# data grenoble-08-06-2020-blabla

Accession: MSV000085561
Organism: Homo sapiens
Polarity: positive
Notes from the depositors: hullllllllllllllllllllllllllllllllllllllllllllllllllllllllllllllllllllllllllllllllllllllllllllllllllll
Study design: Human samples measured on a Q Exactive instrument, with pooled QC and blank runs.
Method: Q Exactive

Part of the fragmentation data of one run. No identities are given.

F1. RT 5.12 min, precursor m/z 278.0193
mz,intensity
108.046,81
109.054,27
141.026,4
150.058,6
151.065,3
156.050,80
198.061,100
213.925,4
225.116,2
243.125,4
278.019,12

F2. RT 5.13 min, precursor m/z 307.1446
mz,intensity
91.056,1
96.057,2
121.053,2
123.068,6
139.063,21
200.072,5
215.096,4
227.096,2
228.067,2
228.103,2
239.100,3
240.084,4
243.091,15
244.099,3
258.092,2
259.123,46
263.101,10
275.118,34
289.081,3
289.133,3
290.141,40
307.144,100

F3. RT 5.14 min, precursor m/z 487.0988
mz,intensity
86.098,7
87.102,2
94.067,3
122.062,3
123.070,2
185.055,12
198.063,2
221.167,4
222.171,3
289.069,3
292.093,4
301.069,2
302.078,7
304.094,66
306.109,4
316.093,14
317.101,3
320.089,27
334.105,3
335.114,2
366.077,16
487.098,100

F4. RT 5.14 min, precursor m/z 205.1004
mz,intensity
91.056,5
118.067,18
130.052,4
132.083,7
142.067,2
144.083,14
146.062,64
159.094,8
170.063,5
188.073,100

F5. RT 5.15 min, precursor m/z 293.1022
mz,intensity
56.051,6
60.046,5
74.062,10
86.062,17
88.041,8
102.057,5
104.073,2
114.057,14
132.068,71
160.063,100
247.096,2
293.102,47

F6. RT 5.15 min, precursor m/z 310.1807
mz,intensity
83.062,4
84.046,30
91.056,16
101.073,3
129.068,13
130.052,100
136.078,14
147.079,11
247.111,5
248.095,10
265.122,67

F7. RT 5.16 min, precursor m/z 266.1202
mz,intensity
83.062,6
84.046,40
85.050,17
91.056,20
92.059,21
101.073,4
129.068,12
130.052,100
131.055,60
136.078,8
137.081,13
147.079,12
148.082,7
220.119,3
248.115,5
249.098,8

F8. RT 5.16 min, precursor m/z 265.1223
mz,intensity
83.062,5
84.046,37
91.056,26
101.073,3
129.068,13
130.052,100
136.078,15
147.079,13
247.111,4
248.095,5
265.122,9

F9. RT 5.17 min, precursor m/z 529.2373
mz,intensity
51.011,3
84.046,24
91.056,14
122.030,2
129.068,7
130.052,65
136.064,2
136.078,8
147.078,7
180.790,2
203.878,3
243.753,2
265.121,100
287.105,36
298.269,2
333.220,2
355.758,3
520.626,3

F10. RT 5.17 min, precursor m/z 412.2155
mz,intensity
60.082,13
67.056,6
71.075,4
86.098,43
104.109,70
109.103,7
125.002,22
184.076,96
229.147,3
394.205,3
412.215,100

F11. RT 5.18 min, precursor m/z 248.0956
mz,intensity
56.051,2
84.046,59
91.056,30
102.057,17
130.052,100
136.078,3
137.081,5
220.100,3

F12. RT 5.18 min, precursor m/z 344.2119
mz,intensity
55.056,1
57.035,1
60.082,13
67.056,3
85.030,54
91.056,5
93.072,2
95.087,34
105.072,2
109.103,5
119.087,12
137.098,11
144.104,5
147.083,8
155.109,1
165.093,9
183.104,1
239.131,12
267.127,2
285.137,4
344.211,100

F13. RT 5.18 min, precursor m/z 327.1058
mz,intensity
84.046,7
102.057,3
108.046,8
133.054,2
135.013,2
138.039,2
140.018,100
144.068,14
149.008,3
166.035,50
167.019,3
176.040,6
182.030,46
184.045,3
194.030,5
208.046,85
253.068,5
268.067,5
285.094,39
295.079,29
309.095,4
327.106,66

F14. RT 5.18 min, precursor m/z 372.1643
mz,intensity
73.030,6
84.046,2
89.061,7
108.046,3
133.088,2
140.018,37
144.067,5
149.044,3
166.035,20
176.040,3
182.030,21
194.030,2
208.046,39
253.067,3
268.067,4
285.094,13
295.079,7
309.095,3
327.105,100
327.207,3
355.201,5

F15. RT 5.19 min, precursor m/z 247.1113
mz,intensity
56.051,3
83.062,11
84.046,66
85.030,2
91.056,44
101.073,8
116.073,2
129.068,10
130.052,6
136.078,100
219.116,2
247.111,3

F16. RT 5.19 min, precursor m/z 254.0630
mz,intensity
65.040,6
68.051,14
92.051,19
93.059,22
94.067,3
96.046,2
99.057,22
107.062,4
108.046,69
110.062,6
146.074,5
147.081,15
148.089,3
156.014,98
160.089,13
188.085,14
190.100,4
194.041,3
254.063,100

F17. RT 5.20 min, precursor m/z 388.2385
mz,intensity
60.082,8
67.056,3
79.056,7
83.051,2
85.030,11
91.056,2
93.072,8
105.072,2
107.087,7
119.088,2
121.103,40
131.087,7
144.104,4
145.103,3
149.098,12
167.109,18
185.120,2
191.109,4
293.143,8
365.086,2
370.091,3
388.238,100

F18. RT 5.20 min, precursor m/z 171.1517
mz,intensity
55.056,14
56.966,5
69.072,4
72.046,67
78.999,11
83.087,19
84.046,29
89.073,72
89.942,4
97.010,84
105.035,28
107.952,5
120.026,38
130.010,33
130.052,31
130.968,7
148.021,84
148.979,21
150.010,10
153.093,5
168.020,4
171.152,100

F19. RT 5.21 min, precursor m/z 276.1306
mz,intensity
56.051,7
58.997,6
67.056,7
76.023,4
79.056,3
86.008,9
86.992,7
91.056,4
93.072,11
97.013,8
107.087,4
109.103,7
132.013,13
135.082,3
137.098,5
154.125,12
172.136,4
212.113,15
230.124,11
258.119,10
259.104,6
276.130,100

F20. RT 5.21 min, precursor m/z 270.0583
mz,intensity
65.040,6
68.051,14
78.036,2
79.019,2
92.051,16
93.059,22
96.046,2
97.042,3
107.062,2
108.046,58
110.062,6
115.052,12
146.073,3
147.081,9
156.014,97
160.089,12
204.080,10
270.058,100

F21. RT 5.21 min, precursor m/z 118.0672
mz,intensity
53.040,9
55.056,11
72.083,100
95.051,5
118.067,26

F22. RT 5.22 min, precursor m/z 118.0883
mz,intensity
53.040,8
55.056,12
72.083,100
95.051,4
118.088,7

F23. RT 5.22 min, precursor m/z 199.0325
mz,intensity
55.936,3
72.046,2
74.098,24
78.999,7
83.087,3
93.072,3
97.010,20
100.078,8
106.994,33
125.005,100
128.953,5
130.010,2
135.083,3
146.964,6
148.020,7
158.005,39
158.964,3
163.078,2
176.016,38

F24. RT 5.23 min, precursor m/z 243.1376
mz,intensity
69.072,18
73.012,7
83.062,7
84.046,41
86.098,6
91.056,3
97.067,5
101.073,6
105.039,5
114.093,10
121.016,2
129.068,16
130.052,100
132.103,3
147.078,15
160.115,4
187.126,7
197.132,4
215.122,6
225.163,3
226.110,6
243.140,8

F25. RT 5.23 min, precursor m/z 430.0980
mz,intensity
65.040,3
68.051,6
85.030,2
92.051,7
93.059,7
99.057,21
108.046,29
111.057,4
140.018,2
141.068,3
147.081,5
156.014,38
160.089,3
174.024,3
188.085,3
254.063,100
430.097,5

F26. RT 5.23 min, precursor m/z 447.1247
mz,intensity
68.051,3
85.030,3
92.051,6
93.059,5
99.057,18
108.046,21
111.057,4
141.068,2
147.081,5
156.014,35
160.089,3
174.024,3
188.084,4
254.063,100
412.088,3
430.097,29

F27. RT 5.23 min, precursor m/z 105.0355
mz,intensity
51.025,5
53.040,73
55.019,4
59.070,2
67.930,3
67.933,2
77.040,3
81.035,6
95.051,40
105.035,100

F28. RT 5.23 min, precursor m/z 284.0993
mz,intensity
91.056,3
115.056,6
117.072,100
145.067,91
202.089,4
209.066,20
220.100,43
224.977,3
225.972,4
266.988,5
267.983,6
284.098,6

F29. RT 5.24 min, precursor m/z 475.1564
mz,intensity
68.051,8
92.051,5
93.059,9
99.057,20
103.960,5
108.046,29
111.057,4
156.014,46
160.089,4
172.808,4
188.084,9
190.100,7
232.762,4
254.063,100
296.074,9
299.145,4
430.098,37
432.191,4
469.179,9
469.510,6
475.155,26

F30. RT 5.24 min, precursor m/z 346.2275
mz,intensity
60.082,11
69.072,4
70.067,5
72.939,2
81.072,3
85.030,79
90.949,3
93.072,3
97.078,2
97.103,3
99.093,2
112.101,16
116.952,2
121.103,9
139.114,15
144.104,4
185.120,2
203.131,23
241.147,4
287.153,4
302.024,14
346.227,100

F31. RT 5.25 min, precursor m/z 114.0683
mz,intensity
55.056,1
58.030,3
58.067,1
68.051,9
69.035,1
69.072,13
70.067,2
72.046,2
72.939,5
73.049,5
79.056,1
84.082,1
86.073,10
86.098,1
90.949,2
91.003,2
91.059,12
96.083,2
97.030,1
100.008,1
104.084,3
114.068,100

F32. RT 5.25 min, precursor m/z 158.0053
mz,intensity
55.936,2
78.999,11
97.010,41
106.994,25
112.114,2
120.025,3
125.005,100
130.010,2
148.021,8

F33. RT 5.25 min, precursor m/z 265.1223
mz,intensity
83.062,5
84.046,38
85.030,7
91.056,28
101.073,4
129.068,13
130.052,100
136.078,14
147.079,11
247.112,3
248.095,4
265.123,9

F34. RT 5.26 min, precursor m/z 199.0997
mz,intensity
55.019,17
71.051,23
72.083,13
74.098,25
91.056,12
93.072,17
95.051,11
97.010,19
100.078,10
106.994,36
125.005,100
128.953,15
135.082,23
137.062,11
139.077,19
146.963,15
155.073,96
157.088,11
158.005,39
163.078,12
176.016,37
199.099,11

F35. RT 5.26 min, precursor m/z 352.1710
mz,intensity
77.044,2
103.056,4
118.067,2
120.083,100
130.067,4
132.083,3
144.083,3
146.062,15
159.094,4
175.090,3
188.073,42
205.100,22
352.170,60

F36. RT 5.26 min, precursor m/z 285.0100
mz,intensity
67.056,2
67.938,3
81.072,3
85.030,12
117.059,32
117.071,8
118.075,12
130.067,3
131.075,3
143.075,18
145.054,4
145.067,5
146.070,15
158.086,5
169.055,3
197.976,3
211.992,4
221.104,6
225.972,70
239.003,4
267.983,100
285.010,11

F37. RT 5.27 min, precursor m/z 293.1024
mz,intensity
56.051,5
60.046,5
74.062,11
86.062,15
88.041,9
102.057,5
104.072,2
114.057,13
132.068,70
160.063,100
247.095,4
293.102,44

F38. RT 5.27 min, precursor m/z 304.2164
mz,intensity
55.056,4
60.082,11
83.087,3
85.030,100
97.103,4
103.041,3
125.098,5
144.104,4
145.052,6
227.132,3
245.141,3
304.216,90

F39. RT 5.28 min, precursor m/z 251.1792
mz,intensity
58.067,5
59.051,3
60.046,4
72.083,4
74.062,4
86.098,100
88.078,21
105.072,3
120.083,9
122.099,3
130.088,20
148.078,5
164.109,5
191.107,3
251.179,86

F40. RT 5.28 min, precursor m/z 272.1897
mz,intensity
55.056,3
60.082,9
83.087,6
85.030,100
91.056,2
93.072,17
107.088,3
111.083,5
129.093,2
133.103,8
144.104,2
151.114,2
213.115,16
272.189,66

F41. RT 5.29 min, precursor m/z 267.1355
mz,intensity
56.944,2
70.960,3
72.939,8
90.950,3
111.986,5
113.966,19
129.997,2
131.976,10
132.057,2
141.002,4
151.050,6
152.034,5
159.013,2
169.061,8
182.029,2
197.084,11
200.040,2
226.019,2
235.100,2
244.030,4
250.108,7
267.135,100

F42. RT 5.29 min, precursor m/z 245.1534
mz,intensity
71.087,10
83.062,14
84.046,36
99.082,9
101.073,8
116.109,11
121.103,2
129.068,33
130.052,100
147.079,31
168.972,2
198.025,3
199.146,2
228.127,6
245.152,6

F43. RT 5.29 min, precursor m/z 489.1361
mz,intensity
65.040,4
93.035,4
93.059,3
99.057,5
108.046,10
134.062,20
136.078,10
146.073,4
147.081,2
150.057,2
156.013,2
160.089,4
162.069,3
188.085,8
189.092,2
194.041,3
198.025,16
236.052,2
296.074,100
454.100,6
472.109,31

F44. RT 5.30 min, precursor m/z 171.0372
mz,intensity
55.056,12
60.988,3
72.046,63
78.999,13
83.087,16
84.046,9
89.073,68
89.942,3
97.010,83
102.015,3
107.088,4
107.952,4
120.026,40
125.004,3
129.955,5
130.010,37
130.052,6
130.968,6
143.041,3
148.021,100
148.979,14
171.037,5

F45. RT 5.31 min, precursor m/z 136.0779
mz,intensity
91.056,100
118.067,3
136.078,30

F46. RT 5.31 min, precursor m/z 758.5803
mz,intensity
60.082,8
71.075,3
86.098,37
98.986,3
104.109,2
125.002,24
184.076,100
758.579,56

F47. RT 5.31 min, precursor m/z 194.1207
mz,intensity
58.067,18
76.041,1
82.935,2
91.056,2
107.051,8
108.963,1
109.961,1
135.046,63
138.068,6
141.972,3
149.062,2
170.976,4
176.073,2
194.120,100

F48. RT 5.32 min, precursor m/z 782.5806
mz,intensity
60.082,8
71.075,4
86.098,41
98.986,4
104.109,2
125.002,24
184.076,100
782.580,54

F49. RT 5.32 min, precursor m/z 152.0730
mz,intensity
88.006,6
92.051,3
97.011,5
110.062,96
111.022,2
111.046,3
134.062,7
152.073,100

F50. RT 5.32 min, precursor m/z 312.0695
mz,intensity
65.040,20
93.035,16
93.059,8
108.046,24
119.075,13
123.057,4
134.062,50
136.078,9
146.062,6
146.073,5
147.081,4
150.057,4
156.014,3
160.089,10
161.073,4
161.086,13
162.068,6
198.025,27
202.100,5
204.080,3
294.058,12
312.069,100

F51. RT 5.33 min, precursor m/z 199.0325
mz,intensity
55.936,4
72.046,2
74.098,26
78.999,8
83.087,2
97.009,21
100.078,7
106.994,34
125.005,100
128.953,7
130.010,3
146.963,6
148.020,6
153.958,2
158.005,40
158.964,3
176.016,39
176.974,3

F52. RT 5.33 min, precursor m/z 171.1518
mz,intensity
55.056,11
69.072,3
71.051,3
71.931,3
72.046,59
78.999,14
83.087,17
84.046,3
89.073,69
89.942,6
97.009,80
107.087,4
107.952,6
120.026,39
125.963,7
130.010,36
130.052,4
130.969,8
146.963,3
148.021,97
148.979,31
171.152,100

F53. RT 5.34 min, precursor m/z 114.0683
mz,intensity
55.056,1
58.030,1
58.067,1
68.051,8
69.072,3
70.067,1
72.046,1
72.083,1
72.939,4
73.048,5
79.056,1
81.998,1
83.087,1
86.062,1
86.073,11
90.950,2
91.003,2
91.059,15
96.046,1
96.083,1
104.084,2
114.068,100

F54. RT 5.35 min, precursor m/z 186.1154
mz,intensity
55.936,4
57.035,3
58.067,3
67.056,4
68.051,4
69.072,11
70.030,12
72.046,14
73.067,5
81.072,11
84.046,5
84.083,16
85.030,3
86.098,9
95.087,2
112.114,3
122.098,7
123.119,7
140.109,100
140.145,12
181.954,3
186.115,63

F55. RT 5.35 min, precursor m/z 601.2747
mz,intensity
199.126,2
210.096,2
212.095,2
224.110,9
225.105,10
227.121,14
239.121,3
240.092,5
241.100,3
241.137,3
255.116,56
257.133,2
267.116,4
283.111,6
284.132,1
285.127,22
299.143,7
300.150,2
301.122,13
301.159,5
351.139,1
601.274,100

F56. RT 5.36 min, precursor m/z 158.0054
mz,intensity
55.936,2
78.999,10
86.098,4
97.010,42
106.994,23
112.114,3
120.025,2
125.005,100
130.010,3
148.021,8

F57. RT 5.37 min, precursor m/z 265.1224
mz,intensity
83.062,5
84.046,37
91.056,26
101.073,5
129.068,11
130.052,100
136.078,15
147.079,10
219.115,2
247.111,3
248.094,5
265.121,7

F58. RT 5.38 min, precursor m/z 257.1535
mz,intensity
55.056,19
69.072,5
83.062,9
83.087,21
84.046,44
101.073,11
111.082,17
128.109,11
129.068,22
130.052,100
147.078,32
211.147,2
239.142,3
240.126,16
257.153,51

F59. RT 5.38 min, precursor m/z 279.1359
mz,intensity
83.062,7
84.046,44
91.056,23
116.073,5
136.078,12
143.084,11
144.068,100
149.026,3
151.050,3
152.034,3
161.094,3
169.061,3
247.111,4
262.110,8
279.136,66

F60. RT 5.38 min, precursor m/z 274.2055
mz,intensity
60.082,7
85.030,100
85.103,7
144.104,2
215.131,11
274.205,57

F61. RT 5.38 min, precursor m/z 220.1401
mz,intensity
55.056,31
61.012,28
67.056,5
67.881,3
69.035,6
69.072,5
73.030,3
79.056,5
81.072,7
83.087,27
97.103,54
107.088,10
115.059,5
118.067,8
125.098,77
143.109,23
144.046,21
174.057,11
174.987,5
198.003,3
203.113,100
220.138,5

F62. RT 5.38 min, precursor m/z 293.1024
mz,intensity
56.051,5
60.046,4
74.062,9
86.062,17
88.041,9
102.057,6
114.057,12
132.067,67
160.063,100
247.096,2
293.102,44

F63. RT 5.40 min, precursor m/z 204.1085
mz,intensity
55.019,6
55.056,22
58.997,35
60.046,19
73.012,12
76.023,16
79.056,5
81.072,48
83.087,11
85.030,12
86.098,35
86.992,26
100.114,88
105.002,15
115.060,20
116.055,8
139.984,5
141.075,6
158.102,37
158.120,27
187.082,100
204.108,100
